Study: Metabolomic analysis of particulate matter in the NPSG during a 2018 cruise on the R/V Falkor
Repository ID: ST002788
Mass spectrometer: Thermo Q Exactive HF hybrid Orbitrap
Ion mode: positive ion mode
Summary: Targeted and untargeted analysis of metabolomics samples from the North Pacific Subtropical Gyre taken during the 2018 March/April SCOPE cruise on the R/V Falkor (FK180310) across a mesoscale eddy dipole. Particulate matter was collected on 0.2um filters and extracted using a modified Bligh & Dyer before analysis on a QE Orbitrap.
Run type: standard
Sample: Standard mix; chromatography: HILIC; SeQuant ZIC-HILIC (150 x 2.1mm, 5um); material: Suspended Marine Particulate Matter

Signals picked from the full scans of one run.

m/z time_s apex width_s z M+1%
182.033 577 3.8e6 64 1 3
176.128 577 3.5e6 13 1 8
141.006 577 3.1e6 63 - -
329.134 578 6.8e6 15 1 14
143.004 578 1.4e6 62 - -
159.017 578 9.4e5 59 1 12
174.087 580 4.8e5 16 - -
142.007 581 3.9e5 62 - -
198.997 582 5.4e5 14 1 24
190.107 583 7.3e5 14 1 9
192.123 583 7.3e5 13 1 10
104.107 584 1.4e7 41 1 6
143.081 584 4.8e6 4 - -
132.102 584 2.2e6 4 - -
122.006 584 1.6e6 4 - -
102.055 584 1.6e6 4 - -
118.086 584 1.5e6 40 - -
146.081 584 1.2e6 4 - -
84.045 584 1.2e6 4 - -
160.097 584 1.0e6 5 - -
126.066 584 6.5e5 4 - -
162.112 584 5.5e5 4 - -
146.117 584 4.4e5 4 - -
112.051 584 4.4e5 4 - -
127.074 584 3.9e5 7 - -
346.055 586 1.7e6 13 1 11
162.076 586 1.1e6 10 1 8
195.069 586 5.1e5 13 - -
121.069 589 4.6e5 13 - -
241.129 590 6.6e6 11 1 10
222.097 590 3.6e6 11 1 8
205.071 590 2.1e6 11 1 9
119.034 590 2.0e6 11 1 5
101.024 590 1.3e6 12 1 5
165.067 590 1.3e6 250 - -
268.066 590 6.7e5 11 1 16
227.052 590 4.0e5 10 - -
87.045 591 2.6e6 16 1 5
252.144 592 2.3e7 13 1 10
164.067 593 1.3e7 249 - -
